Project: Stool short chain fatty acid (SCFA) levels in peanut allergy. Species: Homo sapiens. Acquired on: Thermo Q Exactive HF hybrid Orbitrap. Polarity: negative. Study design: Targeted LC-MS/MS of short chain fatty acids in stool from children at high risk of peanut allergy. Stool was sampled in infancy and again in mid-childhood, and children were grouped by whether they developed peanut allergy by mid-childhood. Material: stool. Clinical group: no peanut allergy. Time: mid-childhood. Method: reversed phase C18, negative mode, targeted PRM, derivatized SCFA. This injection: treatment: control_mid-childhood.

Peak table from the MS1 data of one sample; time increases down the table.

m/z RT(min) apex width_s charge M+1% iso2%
215.0095 4.02 2.3e6 4 - - -
162.0189 4.02 3.4e5 3 - - -
233.1545 4.02 2.8e5 9 1 16 -
171.0193 4.02 1.6e5 4 - - -
157.0512 4.02 1.5e5 2 - - -
171.0670 4.02 1.4e5 3 - - -
158.0716 4.02 5.4e4 3 - - -
157.0511 4.05 7.9e4 2 - - -
184.9181 4.08 1.0e5 6 - - -
157.0511 4.08 7.3e4 1 - - -
194.9238 4.11 1.4e5 24 - - -
192.9283 4.13 3.4e5 24 - - -
290.8539 4.13 7.8e4 13 - - -
184.9153 4.18 6.9e4 27 - - -
205.8393 4.19 4.4e5 17 - - -
207.8363 4.19 3.8e5 20 - - -
260.9164 4.19 1.1e5 20 - - -
209.8334 4.23 1.2e5 17 - - -
240.0625 4.26 5.3e4 8 - - -
195.8103 4.27 3.7e5 23 - - -
199.8045 4.28 2.3e5 24 - - -
232.0032 4.28 1.2e5 6 - - -
201.8016 4.30 5.0e4 22 - - -
197.8074 4.31 4.7e5 23 - - -
257.8192 4.31 5.4e4 25 - - -
252.0738 4.56 6.0e4 58 - - -
161.0115 4.56 8.4e4 49 - - -
171.0403 4.56 6.0e4 46 - - -
184.0357 4.56 5.4e4 43 - - -
188.0227 4.58 5.1e4 60 - - -
225.0627 4.58 9.1e4 71 - - -
212.0673 4.59 9.6e4 59 - - -
184.0277 4.59 5.4e4 74 - - -
312.0840 4.59 7.0e4 15 - - -
198.0515 4.61 7.5e4 57 - - -
156.9746 4.62 5.5e4 44 - - -
200.0672 4.67 1.1e5 85 - - -
233.0679 4.67 9.0e4 74 - - -
159.0402 4.67 5.8e4 43 - - -
165.0297 4.67 5.2e4 54 - - -
213.0626 4.67 5.1e4 51 - - -
166.0614 4.68 3.3e5 93 - - -
153.0296 4.68 1.3e5 59 - - -
266.0896 4.68 6.7e4 55 - - -
153.0409 4.68 5.8e4 73 - - -
162.0301 4.68 1.4e5 80 - - -
239.0785 4.70 9.6e4 62 - - -
207.0520 4.70 9.5e4 72 - - -
237.0628 4.70 9.5e4 54 - - -
278.0896 4.70 7.5e4 64 - - -
255.0735 4.70 5.1e4 50 - - -
152.0456 4.71 4.9e5 85 - - -
161.0460 4.71 3.0e5 91 - - -
170.0563 4.71 1.8e5 62 - - -
209.0676 4.71 1.7e5 72 - - -
221.0677 4.71 1.6e5 73 - - -
248.0789 4.71 1.1e5 68 - - -
236.0788 4.71 1.1e5 70 - - -
195.0518 4.71 8.9e4 72 - - -
211.0833 4.71 8.2e4 80 - - -
163.0505 4.71 6.2e4 81 - - -
253.0943 4.71 6.0e4 66 - - -
289.1057 4.71 6.0e4 73 - - -
305.1006 4.71 5.4e4 64 - - -
204.0520 4.71 5.2e4 40 - - -
222.0629 4.71 6.0e4 66 - - -
249.0630 4.71 5.5e4 33 - - -
183.0517 4.72 7.9e4 50 - - -
156.0406 4.73 1.1e5 62 - - -
219.0521 4.73 7.0e4 55 - - -
290.0897 4.73 5.1e4 55 - - -
182.0564 4.73 1.9e5 75 - - -
168.0407 4.73 1.7e5 71 - - -
159.0304 4.73 9.2e4 88 - - -
262.0947 4.73 8.5e4 70 - - -
186.0514 4.73 6.0e4 59 - - -
202.0386 4.73 5.2e4 73 - - -
154.0249 4.74 7.9e4 71 - - -
275.0901 4.74 6.1e4 77 - - -
260.0790 4.75 7.3e4 77 - - -
166.0250 4.75 6.5e4 58 - - -
287.0900 4.75 5.4e4 64 - - -
250.0946 4.79 9.0e4 78 - - -
165.0410 4.80 1.5e5 81 - - -
234.0630 4.80 5.4e4 56 - - -
212.8344 4.81 7.2e4 103 - - -
251.0786 4.83 8.9e4 53 - - -
192.0409 4.83 6.5e4 61 - - -
155.9905 4.88 1.1e5 82 - - -
210.0516 4.93 1.0e5 33 - - -
274.0948 4.93 6.3e4 75 - - -
227.0785 4.93 6.2e4 56 - - -
155.0565 4.93 6.1e4 86 - - -
158.0561 4.93 5.3e4 5 - - -
277.1055 4.93 5.2e4 81 - - -
238.0945 4.93 4.9e4 70 - - -
224.0787 4.94 5.7e4 67 - - -
226.0830 4.94 5.0e4 58 - - -
173.9255 4.95 8.8e4 117 - - -
194.0677 4.96 7.2e4 85 - - -
